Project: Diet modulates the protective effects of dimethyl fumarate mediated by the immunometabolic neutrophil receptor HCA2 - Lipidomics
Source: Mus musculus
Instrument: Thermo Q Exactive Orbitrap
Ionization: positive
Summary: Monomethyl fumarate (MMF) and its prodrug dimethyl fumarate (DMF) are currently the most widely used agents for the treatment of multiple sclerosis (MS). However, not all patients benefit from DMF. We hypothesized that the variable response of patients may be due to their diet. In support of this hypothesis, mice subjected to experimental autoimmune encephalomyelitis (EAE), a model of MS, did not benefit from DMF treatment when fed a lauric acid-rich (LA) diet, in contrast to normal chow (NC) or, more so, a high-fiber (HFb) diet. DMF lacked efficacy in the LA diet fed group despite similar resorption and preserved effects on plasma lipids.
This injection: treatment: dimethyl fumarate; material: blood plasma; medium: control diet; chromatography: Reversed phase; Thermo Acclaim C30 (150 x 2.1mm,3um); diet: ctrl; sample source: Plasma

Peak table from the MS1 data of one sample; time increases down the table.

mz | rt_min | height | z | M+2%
832.7132 | 19.14 | 3.4e5 | - | -
770.8499 | 19.14 | 1.9e5 | - | -
1924.4564 | 19.18 | 1.0e7 | 1 | 92
1010.7902 | 19.18 | 8.1e6 | 1 | 24
1874.4413 | 19.18 | 7.9e6 | 1 | -
623.5020 | 19.18 | 7.7e6 | 1 | -
1018.7820 | 19.18 | 7.3e6 | - | -
1009.7935 | 19.18 | 5.2e6 | - | -
952.7467 | 19.18 | 3.9e6 | 1 | 21
1919.5025 | 19.18 | 3.7e6 | 1 | 105
1044.7964 | 19.18 | 3.7e6 | 1 | -
1869.4846 | 19.18 | 2.6e6 | 1 | -
1041.7121 | 19.18 | 2.6e6 | 1 | 29
998.8032 | 19.18 | 2.4e6 | 1 | -
922.7637 | 19.18 | 2.4e6 | - | -
916.7940 | 19.18 | 2.2e6 | 1 | -
621.4866 | 19.18 | 2.0e6 | 1 | -
671.5018 | 19.18 | 1.9e6 | 1 | -
1177.6839 | 19.18 | 1.9e6 | 1 | 33
730.6115 | 19.18 | 1.8e6 | 1 | -
1440.9846 | 19.18 | 1.5e6 | 1 | -
1132.8840 | 19.18 | 1.4e6 | 1 | -
1950.4688 | 19.18 | 1.2e6 | 1 | -
1245.6709 | 19.18 | 9.3e5 | 1 | -
858.7272 | 19.18 | 7.6e5 | - | -
981.7696 | 19.18 | 7.4e5 | - | -
908.7305 | 19.18 | 7.2e5 | - | -
1127.6740 | 19.18 | 7.2e5 | - | -
1491.0077 | 19.18 | 6.2e5 | 1 | -
1313.6653 | 19.18 | 6.0e5 | 1 | -
1031.6833 | 19.18 | 5.6e5 | 1 | -
1024.8307 | 19.18 | 5.2e5 | - | -
1047.8094 | 19.18 | 4.7e5 | - | -
1158.8991 | 19.18 | 4.4e5 | 1 | -
1891.4166 | 19.18 | 3.1e5 | - | -
925.7708 | 19.18 | 3.0e5 | - | -
949.7752 | 19.18 | 3.0e5 | - | -
861.7348 | 19.18 | 2.9e5 | - | -
519.4397 | 19.18 | 2.3e5 | - | -
626.5182 | 19.18 | 2.0e5 | - | -
735.5671 | 19.23 | 1.1e6 | 1 | -
1049.7537 | 19.23 | 1.0e6 | 1 | 31
1058.7005 | 19.23 | 6.5e5 | - | -
883.7761 | 19.23 | 5.3e5 | 1 | -
545.4555 | 19.23 | 4.4e5 | - | -
1040.8049 | 19.23 | 4.0e5 | - | -
1195.6615 | 19.23 | 2.9e5 | - | -
857.7576 | 19.23 | 2.9e5 | - | -
847.6764 | 19.28 | 4.5e6 | 1 | 18
1824.4264 | 19.28 | 4.1e6 | 1 | -
1775.4121 | 19.28 | 2.3e6 | - | -
960.7756 | 19.28 | 2.0e6 | 1 | 47
1798.4108 | 19.28 | 1.6e6 | 1 | -
1848.4241 | 19.28 | 1.6e6 | 1 | -
571.4711 | 19.28 | 1.2e6 | 1 | -
889.6676 | 19.28 | 1.2e6 | - | -
852.7147 | 19.28 | 1.0e6 | - | -
1819.4672 | 19.28 | 9.0e5 | 1 | -
1748.3984 | 19.28 | 7.3e5 | 1 | -
1773.3974 | 19.28 | 4.8e5 | - | -
752.6748 | 19.28 | 4.6e5 | - | -
863.6530 | 19.28 | 4.4e5 | - | -
310.3090 | 19.28 | 3.0e5 | - | -
1122.9003 | 19.28 | 2.6e5 | - | -
912.7639 | 19.32 | 5.4e6 | 1 | -
939.6825 | 19.32 | 5.4e6 | 1 | -
1467.0047 | 19.32 | 2.8e6 | 1 | 47
886.7486 | 19.32 | 2.3e6 | 1 | 23
1900.4511 | 19.32 | 1.3e6 | - | -
891.7060 | 19.32 | 1.3e6 | - | -
1449.9758 | 19.32 | 1.2e6 | 1 | -
1471.9582 | 19.32 | 7.1e5 | 1 | -
940.7927 | 19.32 | 4.2e5 | - | -
1025.7541 | 19.37 | 7.7e6 | 1 | 21
1771.4722 | 19.37 | 4.6e6 | - | -
1800.4237 | 19.37 | 4.5e6 | 1 | -
1850.4385 | 19.37 | 3.0e6 | 1 | -
890.7804 | 19.37 | 2.5e6 | - | -
1750.4083 | 19.37 | 1.8e6 | - | -
864.7643 | 19.37 | 7.5e5 | - | -
724.7163 | 19.37 | 7.4e5 | - | -
778.6899 | 19.37 | 6.9e5 | - | -
1239.6453 | 19.37 | 6.3e5 | - | -
885.6928 | 19.37 | 6.2e5 | 1 | -
647.5020 | 19.41 | 9.2e6 | 1 | -
1821.4871 | 19.41 | 8.3e6 | 1 | 89
915.6823 | 19.41 | 7.6e6 | 1 | -
944.6901 | 19.41 | 5.8e6 | - | -
936.7745 | 19.41 | 4.4e6 | 1 | -
880.7379 | 19.41 | 3.4e6 | 1 | -
935.7799 | 19.41 | 3.2e6 | - | -
956.7659 | 19.41 | 3.1e6 | 1 | -
929.7494 | 19.41 | 2.6e6 | - | -
1795.4704 | 19.41 | 1.5e6 | 1 | -
946.8747 | 19.41 | 1.4e6 | - | -
875.7308 | 19.41 | 1.3e6 | - | -
1103.6694 | 19.41 | 1.3e6 | 1 | -
1845.4905 | 19.41 | 1.1e6 | 1 | -
804.7075 | 19.41 | 9.2e5 | - | -
1070.8147 | 19.41 | 8.9e5 | 1 | -
1171.6592 | 19.41 | 8.3e5 | 1 | -
1842.4139 | 19.41 | 6.2e5 | - | -
664.4558 | 19.41 | 5.2e5 | - | -
825.6957 | 19.41 | 3.5e5 | - | -
986.7901 | 19.45 | 7.1e6 | 1 | 24
1871.5024 | 19.45 | 5.4e6 | 1 | 91
985.7941 | 19.45 | 4.1e6 | - | -
1153.6841 | 19.45 | 2.1e6 | 1 | -
982.7837 | 19.45 | 2.1e6 | 1 | -
953.7346 | 19.45 | 1.9e6 | - | -
1493.0171 | 19.45 | 1.0e6 | 1 | -
1221.6712 | 19.45 | 8.5e5 | - | -
1289.6616 | 19.45 | 6.6e5 | 1 | -
942.8097 | 19.45 | 6.5e5 | 1 | -
1085.6991 | 19.45 | 6.0e5 | - | -
1357.6502 | 19.45 | 5.2e5 | - | -
628.3734 | 19.45 | 3.3e5 | - | -
1922.5178 | 19.50 | 1.6e6 | 1 | -
961.7241 | 19.50 | 7.1e5 | 1 | -
860.7302 | 19.50 | 7.0e5 | - | -
256.2987 | 19.50 | 4.9e5 | - | -
874.6936 | 19.55 | 9.9e6 | - | -
1015.7126 | 19.55 | 5.8e6 | 1 | 66
1927.4756 | 19.55 | 5.7e6 | 1 | -
1036.8061 | 19.55 | 2.6e6 | 1 | -
1901.4590 | 19.55 | 2.1e6 | 1 | -
1751.4154 | 19.55 | 1.9e6 | - | -
1035.8106 | 19.55 | 1.5e6 | - | -
595.4712 | 19.55 | 1.1e6 | - | -
1952.4846 | 19.55 | 1.0e6 | 1 | 87
1067.7266 | 19.55 | 1.0e6 | - | -
938.7798 | 19.55 | 9.6e5 | 1 | -
1074.9003 | 19.55 | 5.9e5 | - | -
1947.5282 | 19.55 | 4.8e5 | - | -
1852.4506 | 19.59 | 4.4e6 | - | -
657.5203 | 19.59 | 3.2e6 | - | -
369.3504 | 19.59 | 3.1e6 | 1 | -
887.7094 | 19.59 | 2.3e6 | 1 | -
766.6903 | 19.59 | 1.7e6 | 1 | -
740.6746 | 19.59 | 1.3e6 | 1 | -
830.7222 | 19.59 | 9.3e5 | - | -
771.6451 | 19.59 | 6.6e5 | - | -
1158.9017 | 19.59 | 5.2e5 | - | -
673.5181 | 19.59 | 3.4e5 | - | -
856.7378 | 19.64 | 9.0e6 | 1 | 17
861.6932 | 19.64 | 2.6e6 | 1 | -
711.5674 | 19.64 | 1.4e6 | 1 | -
1047.8182 | 19.64 | 1.2e6 | - | -
1898.5195 | 19.64 | 1.0e6 | - | -
965.7998 | 19.64 | 7.9e5 | - | -
706.6119 | 19.64 | 7.4e5 | - | -
1047.8822 | 19.64 | 3.7e5 | - | -
906.7542 | 19.69 | 1.0e7 | 1 | -
962.7911 | 19.69 | 5.7e6 | 1 | -
823.6773 | 19.69 | 4.1e6 | 1 | 16
961.7961 | 19.69 | 3.8e6 | - | -
1904.4835 | 19.69 | 3.0e6 | 1 | 70
911.7100 | 19.69 | 2.6e6 | 1 | -
937.7236 | 19.69 | 2.4e6 | 1 | -
797.6617 | 19.69 | 2.4e6 | 1 | -
1129.6864 | 19.69 | 1.8e6 | 1 | -
1443.0061 | 19.69 | 1.3e6 | 1 | -
1073.8976 | 19.69 | 7.5e5 | - | -
707.6152 | 19.69 | 5.6e5 | - | -
984.6847 | 19.69 | 4.2e5 | - | -
924.7813 | 19.73 | 6.6e6 | - | -
792.7060 | 19.73 | 5.8e6 | 1 | 12
880.7147 | 19.73 | 4.8e6 | - | -
1469.0202 | 19.73 | 4.2e6 | 1 | -
863.6905 | 19.73 | 4.0e6 | - | -
1451.9941 | 19.73 | 1.9e6 | 1 | -
1726.4075 | 19.73 | 1.7e6 | 1 | -
521.4556 | 19.73 | 8.8e5 | - | -
1014.8105 | 19.73 | 6.1e5 | - | -
1853.4596 | 19.78 | 6.7e6 | - | -
1802.4390 | 19.78 | 6.7e6 | 1 | -
1752.4272 | 19.78 | 6.1e6 | 1 | -
547.4714 | 19.78 | 5.9e6 | 1 | -
991.7134 | 19.78 | 5.2e6 | 1 | 71
1874.5209 | 19.78 | 4.9e6 | - | -
1012.8081 | 19.78 | 3.7e6 | - | -
1929.4918 | 19.78 | 3.5e6 | 1 | -
958.7854 | 19.78 | 3.0e6 | 1 | -
1797.4891 | 19.78 | 2.9e6 | 1 | -
1747.4707 | 19.78 | 2.8e6 | 1 | -
1011.8095 | 19.78 | 2.3e6 | - | -
1924.5372 | 19.78 | 2.2e6 | - | -
971.7100 | 19.78 | 1.9e6 | - | -
1847.5016 | 19.78 | 1.6e6 | 1 | -
1899.5287 | 19.78 | 1.2e6 | 1 | -
1676.3929 | 19.78 | 6.6e5 | - | -
1722.4617 | 19.78 | 6.5e5 | - | -
1728.4275 | 19.83 | 5.3e6 | 1 | -
891.6827 | 19.83 | 3.7e6 | 1 | -
621.4870 | 19.83 | 3.4e6 | 1 | -
1495.0347 | 19.83 | 2.8e6 | 1 | -
1702.4103 | 19.83 | 2.7e6 | 1 | -
827.7130 | 19.83 | 2.4e6 | 1 | -
1478.0077 | 19.83 | 1.5e6 | - | -
1123.9126 | 19.83 | 1.3e6 | 1 | -
